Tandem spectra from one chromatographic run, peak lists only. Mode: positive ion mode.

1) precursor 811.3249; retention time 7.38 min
629.661 [1.2] 443.139 [1.2]
429.145 [1.2] 428.131 [1.8]
427.137 [14.0] 426.140 [24.2]
426.064 [1.1] 425.235 [1.2]
425.136 [100.0] 411.170 [1.4]
410.162 [5.2] 409.161 [14.7]
407.163 [1.3] 286.095 [1.1]
176.107 [1.0] 163.074 [1.1]
147.087 [1.1] 136.077 [1.0]
129.098 [1.4]

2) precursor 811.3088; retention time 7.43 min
779.113 [5.9] 747.115 [4.3]
723.003 [4.1] 713.289 [4.2]
638.262 [7.2] 570.139 [4.2]
559.323 [3.9] 503.425 [5.4]
482.758 [4.1] 428.137 [6.1]
427.137 [16.1] 426.138 [24.8]
425.136 [100.0] 421.931 [5.6]
419.150 [3.9] 410.161 [8.6]
409.161 [19.8] 408.287 [3.9]
391.214 [3.8] 334.148 [4.0]
317.135 [5.0] 308.094 [3.8]
300.860 [3.9] 277.163 [5.3]
241.100 [4.0] 229.158 [3.9]
193.109 [4.5] 192.071 [3.7]
188.134 [4.4] 181.989 [5.4]
181.084 [5.7] 177.103 [3.8]
136.079 [4.4] 129.104 [6.4]
120.083 [9.0] 116.076 [6.2]

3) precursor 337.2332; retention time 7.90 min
337.235 [100.0] 332.084 [6.1]
284.124 [6.1] 281.153 [6.8]
254.144 [5.3] 243.039 [10.4]
221.976 [7.2] 214.105 [6.5]
213.118 [4.3] 198.120 [7.2]
195.028 [6.1] 194.928 [7.6]
186.111 [6.3] 180.969 [10.2]
178.987 [6.5] 145.015 [6.1]
142.083 [7.2] 132.985 [7.4]
127.124 [7.0] 127.039 [7.2]
125.097 [8.0] 124.091 [10.2]

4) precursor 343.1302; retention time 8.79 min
341.233 [4.8] 332.827 [4.4]
308.914 [4.8] 272.935 [4.0]
272.072 [5.9] 262.921 [5.0]
247.076 [5.9] 246.979 [3.9]
246.112 [4.2] 229.107 [5.8]
223.078 [12.5] 203.058 [5.5]
200.883 [3.9] 193.098 [4.5]
177.016 [5.8] 167.083 [5.8]
160.976 [5.8] 159.084 [5.3]
152.988 [6.0] 142.997 [4.4]
136.937 [4.2] 135.110 [5.0]
133.100 [4.5] 131.080 [3.9]
127.086 [5.3] 123.112 [7.5]
111.080 [4.1] 106.039 [16.7]
105.034 [100.0] 99.050 [7.3]
97.132 [5.4] 96.053 [8.0]
95.087 [4.2] 93.035 [6.9]

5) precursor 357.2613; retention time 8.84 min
357.261 [100.0] 354.109 [4.5]
279.831 [5.1] 246.074 [7.2]
237.097 [5.7] 231.119 [5.7]
219.018 [4.8] 215.989 [8.5]
213.141 [5.5] 203.068 [5.1]
196.029 [6.0] 193.007 [6.0]
164.933 [7.6] 157.100 [7.2]
151.078 [5.7] 145.054 [4.9]
138.150 [7.8] 138.015 [5.7]
125.108 [5.5] 123.130 [4.8]
121.102 [6.4] 115.055 [16.9]
105.073 [7.2] 101.041 [5.4]

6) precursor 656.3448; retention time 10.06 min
637.297 [14.3] 636.286 [16.5]
635.284 [17.8] 599.063 [15.6]
580.235 [23.0] 579.233 [12.1]
553.501 [44.2] 552.497 [70.8]
535.500 [16.5] 534.487 [25.7]
531.153 [11.9] 522.273 [12.8]
468.116 [11.9] 449.204 [13.1]
447.135 [10.9] 299.270 [11.9]
298.269 [19.8] 281.251 [14.6]
280.267 [26.4] 272.271 [14.6]
272.246 [13.3] 262.253 [17.3]
261.037 [100.0] 250.254 [13.6]
245.943 [11.4] 221.932 [11.9]
219.218 [11.6] 198.114 [12.3]
162.126 [13.8] 162.075 [85.4]
162.033 [31.1] 149.129 [10.9]
144.062 [18.3] 138.057 [12.1]
127.038 [10.9] 98.979 [16.8]

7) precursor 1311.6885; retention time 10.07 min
1311.680 [12.3] 1279.061 [4.7]
1151.621 [4.7] 1150.655 [10.2]
1149.629 [10.9] 1099.199 [4.2]
812.518 [4.0] 761.200 [6.3]
760.187 [11.9] 741.750 [5.0]
600.145 [5.2] 599.143 [6.1]
598.139 [16.8] 597.847 [4.3]
570.509 [3.2] 556.419 [3.2]
554.499 [10.9] 553.629 [3.7]
553.500 [38.0] 552.499 [100.0]
534.497 [4.9] 516.509 [3.9]
438.064 [6.8] 437.069 [7.0]
432.981 [3.6] 324.134 [4.0]
304.690 [3.7] 299.293 [3.5]
286.068 [4.0] 262.258 [3.5]
261.037 [16.4] 204.098 [4.0]
162.074 [25.8] 144.066 [3.7]
109.033 [3.3] 97.028 [3.8]

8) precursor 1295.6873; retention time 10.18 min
1199.395 [9.5] 1136.632 [7.4]
1134.629 [17.6] 1133.622 [11.9]
955.515 [7.6] 903.723 [7.2]
760.186 [18.4] 735.276 [9.5]
651.617 [8.7] 599.144 [16.9]
598.137 [16.1] 552.507 [7.4]
541.125 [9.5] 538.513 [15.0]
538.330 [8.3] 537.588 [8.9]
537.503 [32.8] 536.503 [100.0]
535.280 [9.7] 519.514 [7.8]
473.874 [8.7] 437.074 [11.2]
338.104 [7.2] 324.133 [8.7]
306.125 [7.0] 298.299 [7.4]
298.268 [14.0] 283.126 [7.2]
261.034 [22.5] 246.174 [8.1]
231.152 [7.8] 205.087 [8.7]
163.080 [12.3] 162.075 [42.8]
132.983 [7.0] 98.025 [11.0]

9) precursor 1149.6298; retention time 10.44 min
1149.625 [19.0] 812.517 [1.2]
713.579 [1.6] 600.141 [1.2]
599.145 [2.7] 598.134 [13.3]
555.505 [1.5] 554.502 [9.3]
553.500 [37.1] 553.154 [1.5]
552.497 [100.0] 551.516 [1.5]
534.488 [3.9] 516.489 [1.1]
338.105 [2.0] 328.283 [1.2]
314.261 [1.3] 299.273 [2.1]
298.273 [3.6] 280.265 [2.4]
272.261 [3.2] 263.233 [1.2]
262.255 [4.3] 262.040 [1.2]
261.035 [17.7] 245.224 [1.1]
221.227 [1.2] 207.011 [1.2]
162.076 [19.1] 144.065 [1.3]
134.106 [1.1] 126.050 [1.2]
120.047 [1.4] 98.986 [1.3]

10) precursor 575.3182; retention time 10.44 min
553.498 [31.9] 552.499 [66.2]
535.494 [10.7] 534.493 [20.9]
412.868 [7.3] 314.267 [8.1]
299.272 [12.1] 298.320 [9.5]
298.272 [24.3] 281.257 [10.6]
280.262 [28.3] 266.249 [10.6]
263.237 [9.7] 262.251 [16.4]
262.043 [7.8] 261.891 [8.8]
261.036 [100.0] 254.253 [8.8]
252.279 [7.5] 213.071 [10.3]
162.075 [56.8] 147.119 [7.6]
144.060 [21.8] 137.096 [9.7]
131.082 [7.9] 127.042 [19.8]
121.099 [7.3] 112.042 [9.8]
109.105 [11.3] 109.027 [15.8]
102.060 [9.7] 98.983 [14.3]
97.103 [10.1] 95.088 [11.6]
85.031 [8.2] 81.071 [9.8]

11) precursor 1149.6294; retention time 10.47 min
1149.631 [12.2] 599.141 [3.0]
598.136 [16.6] 570.512 [2.0]
555.507 [1.6] 554.503 [8.9]
554.218 [1.0] 553.500 [39.7]
552.634 [1.4] 552.497 [100.0]
535.488 [1.4] 534.488 [2.8]
437.124 [1.1] 437.070 [1.9]
298.275 [4.0] 280.259 [3.8]
272.261 [2.0] 263.039 [1.0]
262.259 [2.1] 261.035 [16.5]
163.080 [1.6] 162.076 [9.0]
127.039 [1.3] 105.075 [1.0]
83.086 [1.1]

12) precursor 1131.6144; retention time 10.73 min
1131.627 [31.3] 953.535 [8.1]
952.539 [6.7] 825.802 [3.7]
777.512 [3.6] 776.500 [7.3]
710.511 [4.6] 599.146 [6.2]
598.135 [21.2] 536.492 [4.7]
535.490 [41.6] 534.614 [4.0]
534.485 [100.0] 533.364 [4.2]
517.478 [17.1] 516.477 [40.9]
384.865 [4.3] 350.299 [4.0]
339.216 [5.1] 338.102 [5.3]
296.262 [4.7] 274.261 [4.0]
263.257 [5.2] 263.052 [5.0]
262.253 [27.8] 262.041 [5.2]
261.037 [27.5] 246.228 [4.1]
243.030 [3.9] 191.094 [4.1]
183.034 [3.8] 164.084 [3.8]
163.074 [5.8] 162.077 [23.1]
159.030 [3.6] 125.134 [3.8]

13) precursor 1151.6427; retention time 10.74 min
1151.641 [34.2] 1106.905 [3.4]
937.008 [3.4] 892.218 [3.6]
801.804 [4.2] 770.546 [3.5]
620.129 [11.9] 599.137 [5.9]
598.141 [19.5] 576.509 [3.6]
570.485 [4.2] 557.522 [4.5]
556.514 [10.0] 555.515 [57.8]
554.665 [4.9] 554.609 [5.7]
554.513 [100.0] 538.506 [3.4]
536.505 [4.8] 459.050 [8.0]
360.100 [3.6] 300.289 [7.2]
285.285 [4.5] 283.026 [5.5]
282.270 [3.4] 272.249 [3.5]
264.264 [4.5] 262.048 [3.4]
261.036 [20.9] 163.084 [5.3]
162.075 [24.8] 145.062 [4.4]
133.046 [4.0] 127.041 [3.6]
118.969 [3.7] 71.883 [4.0]

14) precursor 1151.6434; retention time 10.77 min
1151.646 [15.3] 1149.640 [3.3]
991.577 [3.1] 940.175 [4.0]
882.339 [3.1] 847.721 [3.3]
814.547 [3.3] 666.630 [3.5]
665.619 [3.1] 647.548 [3.1]
602.616 [3.3] 599.141 [9.8]
598.136 [32.4] 557.546 [4.3]
556.516 [16.6] 555.516 [49.4]
554.512 [100.0] 554.223 [5.3]
553.446 [4.9] 536.486 [4.5]
460.062 [3.5] 450.941 [3.6]
386.384 [3.3] 360.086 [5.1]
340.118 [3.0] 339.114 [3.9]
303.085 [3.8] 301.307 [3.0]
300.297 [9.1] 296.269 [5.2]
291.128 [3.2] 265.258 [3.1]
261.035 [23.1] 205.050 [3.9]
163.077 [3.7] 162.077 [20.3]

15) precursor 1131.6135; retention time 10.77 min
1131.622 [27.8] 1041.400 [9.2]
953.550 [8.4] 952.538 [11.5]
849.673 [5.3] 812.366 [5.2]
777.492 [11.2] 776.493 [11.4]
615.048 [5.6] 599.511 [5.6]
598.139 [20.8] 581.106 [5.3]
537.504 [10.4] 536.496 [6.8]
535.490 [33.5] 534.940 [5.9]
534.486 [100.0] 534.420 [5.9]
527.228 [5.5] 517.581 [5.5]
517.483 [24.2] 516.475 [62.3]
476.861 [5.9] 442.453 [5.2]
365.116 [5.7] 338.109 [6.3]
336.315 [7.2] 262.316 [6.4]
262.253 [24.3] 262.040 [11.8]
261.035 [30.7] 254.254 [4.9]
245.225 [8.4] 203.059 [8.3]
162.075 [48.8] 133.098 [6.5]

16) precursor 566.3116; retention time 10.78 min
551.526 [8.5] 547.554 [8.5]
517.471 [13.2] 516.476 [13.6]
498.469 [12.4] 442.106 [9.5]
368.362 [9.9] 327.351 [8.9]
310.313 [13.8] 292.266 [10.5]
282.270 [18.3] 280.270 [12.4]
278.250 [8.7] 272.249 [8.7]
264.264 [19.2] 263.257 [11.8]
262.253 [100.0] 261.820 [9.3]
261.039 [20.4] 249.112 [9.5]
243.039 [10.1] 219.203 [9.3]
194.046 [8.2] 185.967 [8.9]
177.111 [8.9] 163.081 [9.3]
162.074 [23.1] 144.064 [17.1]
127.057 [8.2] 127.034 [8.2]
126.053 [9.1] 120.110 [9.7]
109.029 [9.9] 107.088 [23.9]
105.073 [17.1] 93.058 [16.5]

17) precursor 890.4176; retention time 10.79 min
803.218 [8.2] 802.216 [9.3]
716.751 [7.7] 588.834 [8.6]
553.714 [10.2] 553.503 [72.6]
552.629 [11.3] 552.496 [100.0]
528.197 [7.9] 516.939 [9.3]
454.059 [10.4] 415.799 [7.9]
367.142 [12.8] 366.140 [27.4]
329.838 [11.7] 329.307 [7.9]
323.145 [9.1] 281.253 [7.7]
280.257 [11.7] 261.042 [14.3]
259.077 [8.2] 246.222 [9.5]
211.093 [11.0] 205.091 [14.6]
204.085 [40.2] 203.048 [7.7]
186.077 [16.6] 169.070 [16.3]
168.065 [40.4] 144.064 [8.2]
139.055 [17.4] 138.055 [50.3]
137.096 [9.5] 126.054 [9.5]
108.048 [17.7] 97.100 [11.3]

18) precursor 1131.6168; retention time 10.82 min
1131.619 [30.2] 954.546 [1.7]
953.547 [5.5] 952.539 [8.9]
777.512 [3.7] 776.501 [5.6]
600.146 [2.7] 599.137 [6.6]
598.138 [31.8] 537.497 [1.3]
536.496 [7.9] 535.491 [36.1]
534.488 [100.0] 518.483 [6.1]
517.483 [18.6] 516.477 [54.5]
498.466 [1.5] 437.070 [2.2]
350.305 [2.2] 338.104 [2.0]
296.257 [4.1] 292.261 [2.0]
280.266 [1.4] 272.257 [2.7]
263.258 [5.9] 263.048 [1.4]
262.253 [27.8] 262.042 [3.3]
261.037 [31.0] 246.233 [1.4]
245.227 [3.8] 163.081 [2.0]
162.076 [22.6] 109.098 [1.3]
98.988 [1.3] 84.043 [1.6]

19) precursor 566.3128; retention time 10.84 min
535.485 [3.7] 534.491 [5.7]
517.482 [9.9] 516.476 [25.3]
499.469 [3.3] 498.465 [5.4]
351.314 [5.3] 350.311 [5.1]
310.315 [5.1] 296.259 [5.2]
278.249 [5.5] 264.258 [2.9]
263.258 [23.0] 262.252 [100.0]
261.037 [13.5] 219.217 [3.2]
197.211 [3.0] 164.067 [2.7]
163.065 [3.2] 162.076 [13.6]
144.065 [13.1] 135.119 [3.2]
133.096 [4.6] 127.061 [3.9]
127.035 [4.9] 126.056 [4.9]
119.083 [2.8] 114.053 [4.0]
109.028 [3.3] 105.073 [2.8]
98.983 [4.8] 97.085 [2.8]
94.095 [3.3] 94.069 [3.7]
85.026 [2.8] 84.044 [3.5]

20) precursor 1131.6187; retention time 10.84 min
1131.620 [24.2] 1113.625 [3.1]
954.560 [2.9] 953.546 [5.8]
952.538 [9.7] 778.508 [2.4]
777.504 [2.0] 776.501 [5.1]
710.509 [2.0] 600.146 [3.0]
599.140 [7.2] 598.138 [28.8]
536.492 [7.8] 535.492 [41.6]
534.487 [100.0] 518.483 [3.7]
517.480 [21.7] 516.477 [59.6]
498.493 [2.0] 437.073 [3.1]
422.102 [2.2] 338.112 [2.1]
296.259 [3.5] 292.267 [3.6]
263.257 [8.1] 263.038 [2.9]
262.252 [29.3] 262.039 [3.8]
261.037 [30.3] 246.230 [2.0]
245.223 [7.0] 163.079 [3.1]
162.076 [26.1] 144.066 [2.2]
119.086 [1.9] 114.054 [2.0]

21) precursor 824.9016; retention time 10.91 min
817.339 [10.2] 640.165 [8.2]
555.109 [7.8] 553.498 [41.0]
552.498 [100.0] 549.954 [10.0]
544.874 [8.6] 529.789 [10.2]
528.183 [7.2] 504.832 [8.4]
502.761 [8.2] 431.043 [7.0]
381.149 [10.0] 366.142 [18.1]
365.122 [7.0] 348.129 [8.8]
298.286 [10.6] 261.037 [12.5]
206.090 [9.2] 205.087 [10.4]
204.086 [58.0] 203.052 [8.4]
188.069 [8.4] 187.075 [7.0]
186.073 [11.6] 169.065 [8.4]
168.065 [18.5] 147.118 [8.8]
145.057 [10.8] 144.062 [20.3]
140.075 [7.0] 139.055 [9.8]
138.052 [39.6] 126.057 [10.4]
103.037 [10.8] 91.036 [18.1]

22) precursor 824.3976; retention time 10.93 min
599.015 [8.1] 588.612 [7.9]
570.531 [8.1] 563.889 [10.7]
556.614 [10.9] 554.536 [9.6]
554.488 [10.7] 553.501 [37.1]
552.496 [100.0] 552.273 [8.5]
464.786 [7.7] 456.116 [9.4]
379.006 [7.7] 368.328 [8.3]
367.135 [9.4] 366.144 [11.1]
298.271 [9.0] 280.265 [14.1]
272.261 [16.8] 263.254 [10.2]
263.225 [7.5] 262.258 [10.0]
261.035 [13.0] 238.934 [10.4]
205.091 [9.4] 204.135 [11.7]
204.087 [51.8] 187.063 [13.9]
186.075 [16.4] 168.066 [50.5]
147.128 [9.0] 146.071 [9.0]
145.048 [8.3] 140.075 [11.7]
138.054 [34.5] 124.080 [13.9]

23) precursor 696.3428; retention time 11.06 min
677.297 [5.1] 660.291 [3.4]
659.287 [100.0] 658.044 [2.6]
657.646 [2.4] 657.585 [2.7]
639.306 [6.2] 638.305 [14.7]
638.225 [2.1] 637.303 [37.3]
585.481 [2.7] 583.242 [8.1]
582.244 [19.8] 581.499 [2.5]
581.243 [54.2] 565.936 [2.2]
565.482 [2.8] 526.185 [9.5]
525.176 [20.1] 469.125 [2.8]
413.050 [2.1] 394.090 [4.5]
393.191 [2.5] 393.085 [14.3]
355.037 [2.1] 351.174 [3.3]
337.077 [2.6] 337.022 [8.9]
296.113 [2.4] 290.928 [2.1]
260.987 [2.1] 239.046 [2.5]
184.069 [2.6] 147.115 [8.0]
105.071 [2.2] 83.047 [3.3]

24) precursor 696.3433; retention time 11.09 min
693.602 [7.9] 671.470 [6.4]
660.955 [8.1] 659.546 [6.8]
659.289 [100.0] 639.304 [6.4]
638.287 [28.0] 637.307 [28.4]
597.021 [9.7] 591.123 [8.7]
585.553 [8.5] 583.254 [13.5]
582.248 [19.7] 581.244 [58.6]
552.479 [6.4] 526.192 [5.4]
525.181 [16.1] 521.360 [6.6]
394.085 [6.8] 393.083 [11.8]
391.852 [6.2] 368.870 [6.2]
367.268 [7.7] 337.019 [6.0]
324.870 [8.3] 306.111 [7.5]
301.146 [6.4] 282.277 [6.6]
183.988 [9.3] 176.070 [6.4]
148.038 [9.5] 147.174 [11.0]
147.117 [6.8] 115.963 [7.2]
98.983 [11.0]

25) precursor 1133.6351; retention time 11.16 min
1133.637 [28.9] 1115.700 [5.3]
955.577 [7.2] 955.539 [13.4]
954.546 [12.9] 892.444 [5.4]
779.514 [4.9] 778.516 [13.5]
674.601 [6.5] 599.138 [13.1]
598.139 [37.2] 538.510 [10.1]
537.573 [6.3] 537.507 [44.1]
536.562 [6.7] 536.502 [100.0]
534.488 [6.1] 520.497 [21.2]
519.493 [29.5] 518.491 [61.6]
508.945 [4.8] 488.507 [5.4]
468.273 [4.7] 371.184 [6.2]
329.931 [4.8] 296.260 [8.7]
292.011 [5.3] 265.268 [17.7]
264.267 [31.0] 263.263 [4.8]
261.035 [25.0] 247.239 [5.0]
163.087 [5.2] 162.075 [27.8]
152.037 [5.8] 109.100 [5.5]

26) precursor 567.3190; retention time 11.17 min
536.496 [8.7] 519.495 [7.9]
518.488 [35.4] 341.017 [6.0]
311.318 [7.4] 310.312 [10.2]
299.311 [9.9] 296.260 [6.3]
282.275 [6.3] 278.249 [7.4]
272.251 [14.1] 266.292 [6.6]
266.253 [6.0] 265.269 [22.9]
264.333 [5.8] 264.267 [100.0]
261.035 [14.1] 254.139 [7.3]
236.928 [6.1] 230.089 [6.1]
219.215 [7.9] 206.139 [5.8]
180.066 [7.8] 163.066 [6.0]
162.076 [14.5] 144.104 [8.7]
144.066 [12.0] 141.009 [5.8]
127.042 [7.8] 126.054 [6.6]
114.053 [6.9] 111.115 [8.2]
109.038 [11.5] 98.059 [7.4]
97.049 [11.6] 85.024 [8.9]

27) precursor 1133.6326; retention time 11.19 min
1133.637 [21.5] 1131.607 [3.8]
1115.620 [4.1] 955.560 [8.4]
954.553 [15.6] 922.257 [3.8]
616.430 [3.8] 599.137 [4.8]
598.139 [33.2] 538.509 [10.3]
537.505 [29.8] 536.503 [100.0]
536.233 [4.0] 534.479 [5.4]
520.496 [6.2] 519.494 [17.0]
518.493 [47.5] 516.480 [4.1]
488.487 [3.6] 437.072 [5.6]
338.113 [5.7] 296.258 [3.7]
272.260 [5.4] 266.243 [4.2]
265.271 [4.8] 264.266 [19.2]
262.260 [4.4] 262.038 [5.1]
261.036 [32.0] 247.242 [5.0]
204.095 [4.3] 164.079 [4.5]
163.077 [4.4] 162.076 [23.7]
121.099 [4.5] 98.982 [4.4]

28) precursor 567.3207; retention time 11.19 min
519.493 [10.8] 518.492 [36.7]
489.486 [7.5] 488.474 [13.6]
467.249 [6.8] 437.074 [7.8]
430.716 [6.5] 332.395 [7.6]
327.334 [9.7] 311.324 [10.5]
310.314 [15.1] 302.805 [8.7]
299.301 [8.6] 282.281 [11.3]
272.257 [9.0] 265.270 [29.8]
264.269 [100.0] 261.040 [14.0]
252.289 [6.8] 252.266 [6.7]
246.939 [10.3] 242.048 [6.8]
190.051 [6.5] 177.058 [7.3]
169.979 [6.5] 162.077 [24.8]
144.064 [8.4] 132.067 [7.0]
127.084 [8.1] 121.101 [10.5]
119.084 [8.7] 116.995 [7.5]
114.059 [9.7] 109.110 [10.5]
98.985 [11.4] 84.050 [8.3]

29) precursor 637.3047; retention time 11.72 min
637.306 [100.0] 634.305 [8.2]
632.133 [7.6] 597.283 [9.1]
495.285 [7.6] 486.062 [11.1]
451.161 [8.2] 450.152 [8.2]
449.156 [17.3] 393.087 [20.0]
382.363 [8.9] 337.019 [12.7]
319.150 [9.1] 264.242 [11.6]
261.034 [8.2] 245.233 [12.2]
240.048 [8.0] 219.053 [8.4]
215.139 [16.0] 213.146 [9.6]
207.973 [11.1] 189.170 [8.9]
181.086 [7.6] 175.027 [20.4]
173.096 [8.7] 169.068 [10.0]
168.066 [10.4] 159.077 [8.7]
148.118 [8.7] 147.116 [10.9]
144.065 [10.0] 142.085 [12.2]
138.055 [14.4] 133.104 [10.4]
126.057 [18.0] 122.073 [9.3]

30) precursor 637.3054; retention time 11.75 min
637.304 [100.0] 583.399 [4.8]
582.247 [4.2] 581.235 [21.0]
526.225 [7.9] 525.180 [4.1]
477.170 [4.4] 450.154 [8.4]
449.148 [22.6] 410.255 [4.5]
394.106 [4.8] 393.083 [4.5]
373.429 [5.6] 351.167 [4.5]
337.768 [5.4] 331.106 [4.3]
309.289 [4.7] 295.106 [7.9]
278.857 [4.3] 271.211 [7.1]
257.055 [4.8] 239.051 [10.4]
227.047 [4.3] 215.142 [6.1]
197.153 [7.7] 187.157 [5.4]
185.130 [3.9] 175.991 [6.8]
168.069 [4.3] 165.974 [3.9]
159.081 [8.1] 151.022 [3.9]
147.116 [9.6] 147.038 [4.3]
138.055 [4.4] 102.052 [4.2]

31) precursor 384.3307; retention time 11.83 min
384.327 [100.0] 382.349 [8.9]
382.299 [6.7] 368.286 [7.7]
365.248 [11.5] 364.329 [8.3]
344.332 [6.1] 331.964 [6.9]
327.318 [6.3] 310.826 [10.9]
296.109 [6.5] 294.036 [9.5]
210.882 [6.1] 209.873 [7.9]
195.134 [9.1] 162.053 [10.7]
158.995 [10.1] 145.972 [6.7]

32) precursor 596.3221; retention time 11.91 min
554.510 [10.6] 553.500 [26.6]
552.498 [87.0] 534.492 [22.4]
356.271 [9.6] 352.976 [10.8]
314.261 [13.4] 299.271 [15.0]
298.274 [33.2] 296.250 [9.6]
280.262 [10.0] 263.296 [9.0]
262.249 [18.4] 262.039 [11.0]
261.232 [9.2] 261.034 [12.6]
246.230 [13.8] 208.051 [8.8]
204.087 [28.8] 189.167 [15.8]
186.075 [31.4] 169.068 [20.4]
168.064 [29.4] 164.176 [9.0]
144.064 [69.4] 139.058 [16.0]
138.958 [9.8] 138.053 [100.0]
127.060 [11.8] 126.054 [36.2]
121.104 [14.0] 116.070 [8.6]
110.064 [12.2] 109.027 [11.8]
97.067 [9.6] 95.094 [13.6]

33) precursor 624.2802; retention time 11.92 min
622.027 [100.0] 559.016 [1.5]
558.015 [4.9] 541.012 [2.4]
540.005 [15.2] 477.990 [6.2]
475.990 [3.9] 457.985 [2.0]
455.985 [3.0] 415.974 [2.5]
413.975 [2.7] 393.971 [4.8]
391.974 [1.3] 373.964 [1.1]
351.957 [1.3] 331.953 [2.0]
311.948 [1.1] 290.926 [1.9]
289.945 [2.3] 248.981 [1.0]

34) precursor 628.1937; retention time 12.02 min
430.091 [7.3] 429.091 [6.5]
372.098 [11.8] 371.102 [24.2]
360.036 [5.0] 359.027 [28.3]
357.064 [19.7] 356.070 [39.2]
355.070 [100.0] 343.018 [5.7]
342.017 [5.8] 341.012 [16.2]
301.066 [12.4] 300.065 [9.9]
299.062 [44.3] 297.082 [6.0]
287.005 [10.3] 286.015 [10.1]
285.008 [35.7] 283.051 [6.7]
282.051 [7.8] 281.052 [24.3]
269.979 [4.7] 268.975 [9.5]
267.997 [11.9] 266.999 [23.1]
229.047 [4.8] 227.037 [5.3]
226.045 [9.6] 225.043 [18.2]
224.063 [16.5] 223.063 [53.8]
209.024 [5.6] 207.030 [11.1]
167.054 [4.6] 150.053 [5.4]

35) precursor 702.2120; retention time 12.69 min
698.089 [8.1] 559.505 [7.8]
446.138 [8.7] 445.142 [10.6]
431.091 [11.6] 430.107 [9.2]
429.091 [20.8] 372.098 [9.7]
371.106 [24.1] 365.103 [9.0]
360.036 [13.3] 359.031 [47.0]
358.065 [8.5] 357.068 [13.7]
356.070 [24.8] 355.070 [100.0]
343.019 [12.3] 341.016 [12.0]
339.165 [8.8] 301.060 [14.9]
300.064 [8.3] 299.062 [37.6]
297.081 [14.0] 288.026 [8.8]
286.011 [7.8] 285.007 [23.2]
281.051 [17.3] 266.992 [17.2]
225.048 [17.8] 224.067 [12.5]
223.066 [49.6] 207.028 [12.5]
203.064 [9.9] 190.112 [7.6]
176.060 [7.6] 125.094 [8.1]

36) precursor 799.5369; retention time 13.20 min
799.534 [100.0] 763.382 [5.1]
744.520 [5.6] 588.781 [6.6]
532.901 [5.7] 522.299 [14.2]
521.307 [18.0] 520.288 [3.9]
519.288 [18.4] 381.068 [5.2]
379.877 [6.7] 366.126 [5.4]
365.096 [8.3] 357.241 [6.4]
339.282 [5.2] 337.288 [7.3]
336.259 [7.6] 335.260 [4.0]
317.263 [6.9] 302.795 [5.1]
292.977 [5.2] 266.980 [5.1]
261.225 [6.2] 247.843 [5.6]
246.224 [5.9] 243.080 [6.2]
184.071 [5.1] 175.127 [6.1]
170.997 [5.1] 151.110 [5.2]
125.099 [9.1] 95.085 [11.1]

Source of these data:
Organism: Solanum tuberosum
Instrument: maXis Impact
Flesh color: White
Method: C18 reversed-phase, positive polarity, maXis Impact
Strain: Atlantic
Treatment: Fries
Material: potato tuber
Title: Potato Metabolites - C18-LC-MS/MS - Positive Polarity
